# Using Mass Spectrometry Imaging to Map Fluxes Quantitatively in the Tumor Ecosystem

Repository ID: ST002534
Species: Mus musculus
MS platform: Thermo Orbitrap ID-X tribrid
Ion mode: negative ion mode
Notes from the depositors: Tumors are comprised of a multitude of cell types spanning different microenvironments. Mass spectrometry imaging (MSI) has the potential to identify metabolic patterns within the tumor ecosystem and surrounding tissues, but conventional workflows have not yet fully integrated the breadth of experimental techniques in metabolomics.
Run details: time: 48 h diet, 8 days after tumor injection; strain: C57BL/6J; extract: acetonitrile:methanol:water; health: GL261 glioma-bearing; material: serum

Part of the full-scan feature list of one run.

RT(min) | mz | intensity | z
6.23 | 105.038 | 6.7e5 | -
6.27 | 185.077 | 2.3e6 | -
6.27 | 124.008 | 1.5e6 | -
6.27 | 105.038 | 7.0e5 | -
6.27 | 74.024 | 5.5e5 | -
6.27 | 371.161 | 4.5e5 | -
6.27 | 89.025 | 4.4e5 | -
6.27 | 182.067 | 4.0e5 | -
6.27 | 379.147 | 3.4e5 | -
6.27 | 179.057 | 1.8e5 | 1
6.27 | 221.054 | 1.6e5 | -
6.30 | 94.981 | 1.2e6 | -
6.30 | 92.035 | 1.1e6 | -
6.30 | 88.041 | 1.1e6 | -
6.30 | 149.056 | 9.2e5 | -
6.30 | 146.046 | 9.1e5 | 1
6.30 | 118.042 | 7.5e5 | -
6.30 | 316.147 | 6.7e5 | 1
6.30 | 148.053 | 5.5e5 | -
6.30 | 167.066 | 5.1e5 | -
6.30 | 147.050 | 3.8e5 | -
6.30 | 184.074 | 3.1e5 | -
6.30 | 89.044 | 2.6e5 | -
6.30 | 123.049 | 1.8e5 | -
6.33 | 94.981 | 1.2e6 | -
6.33 | 91.051 | 9.6e5 | -
6.33 | 74.024 | 5.1e5 | -
6.33 | 130.063 | 4.8e5 | 1
6.33 | 89.025 | 4.7e5 | -
6.33 | 76.970 | 3.9e5 | -
6.33 | 89.044 | 2.4e5 | -
6.33 | 90.047 | 2.1e5 | 1
6.37 | 146.047 | 1.1e6 | -
6.37 | 149.056 | 8.7e5 | -
6.37 | 91.051 | 6.9e5 | -
6.37 | 148.053 | 6.6e5 | 1
6.37 | 150.060 | 2.6e5 | -
6.37 | 151.063 | 1.6e5 | -
6.40 | 94.981 | 1.3e6 | -
6.44 | 89.025 | 3.4e5 | -
6.44 | 148.072 | 2.8e5 | -
6.44 | 159.030 | 1.8e5 | 1
6.47 | 146.066 | 5.6e5 | 1
6.47 | 131.047 | 2.7e5 | -
6.51 | 145.063 | 1.7e6 | 1
6.51 | 150.079 | 4.2e5 | -
6.51 | 92.035 | 3.5e5 | -
6.51 | 89.025 | 3.2e5 | -
6.51 | 76.970 | 2.9e5 | -
6.51 | 135.972 | 2.6e5 | -
6.51 | 112.986 | 2.0e5 | -
6.55 | 94.981 | 1.1e6 | -
6.55 | 147.069 | 1.0e6 | 1
6.55 | 92.035 | 3.6e5 | -
6.58 | 145.062 | 1.8e6 | 1
6.58 | 131.047 | 9.2e5 | 1
6.58 | 148.072 | 9.0e5 | -
6.58 | 149.076 | 5.3e5 | -
6.58 | 150.079 | 4.4e5 | -
6.58 | 132.031 | 3.8e5 | -
6.58 | 160.062 | 2.2e5 | 1
6.58 | 133.034 | 1.8e5 | -
6.58 | 134.037 | 1.7e5 | -
6.58 | 127.052 | 1.5e5 | -
6.62 | 94.981 | 1.4e6 | -
6.62 | 135.971 | 3.1e5 | 1
6.62 | 91.022 | 1.7e5 | -
6.65 | 89.025 | 3.7e5 | -
6.65 | 76.970 | 3.6e5 | -
6.65 | 112.986 | 2.6e5 | -
6.69 | 92.035 | 3.9e5 | -
6.69 | 172.958 | 2.7e5 | 1
6.69 | 154.948 | 2.4e5 | -
6.73 | 94.981 | 1.4e6 | -
6.73 | 78.959 | 3.1e5 | -
6.73 | 171.007 | 2.5e5 | 1
6.76 | 174.017 | 1.7e5 | -
6.80 | 104.036 | 1.2e6 | -
6.80 | 199.970 | 5.9e5 | 1
6.80 | 278.002 | 2.2e5 | 1
6.83 | 105.039 | 2.6e5 | -
6.83 | 107.046 | 1.7e5 | -
6.87 | 104.036 | 1.3e6 | -
6.87 | 94.981 | 9.7e5 | -
6.87 | 89.025 | 3.4e5 | -
6.87 | 78.959 | 2.7e5 | -
6.87 | 135.972 | 2.7e5 | -
6.87 | 76.970 | 2.4e5 | -
6.87 | 229.013 | 2.4e5 | 1
6.87 | 147.030 | 2.3e5 | -
6.91 | 112.986 | 2.4e5 | -
6.94 | 94.981 | 9.8e5 | -
6.94 | 135.972 | 2.9e5 | -
6.94 | 101.025 | 1.8e5 | -
6.98 | 145.015 | 8.3e5 | 1
6.98 | 147.022 | 5.0e5 | -
6.98 | 131.083 | 4.8e5 | 1
6.98 | 148.025 | 4.2e5 | -
6.98 | 89.025 | 3.8e5 | -
6.98 | 146.018 | 3.7e5 | 1
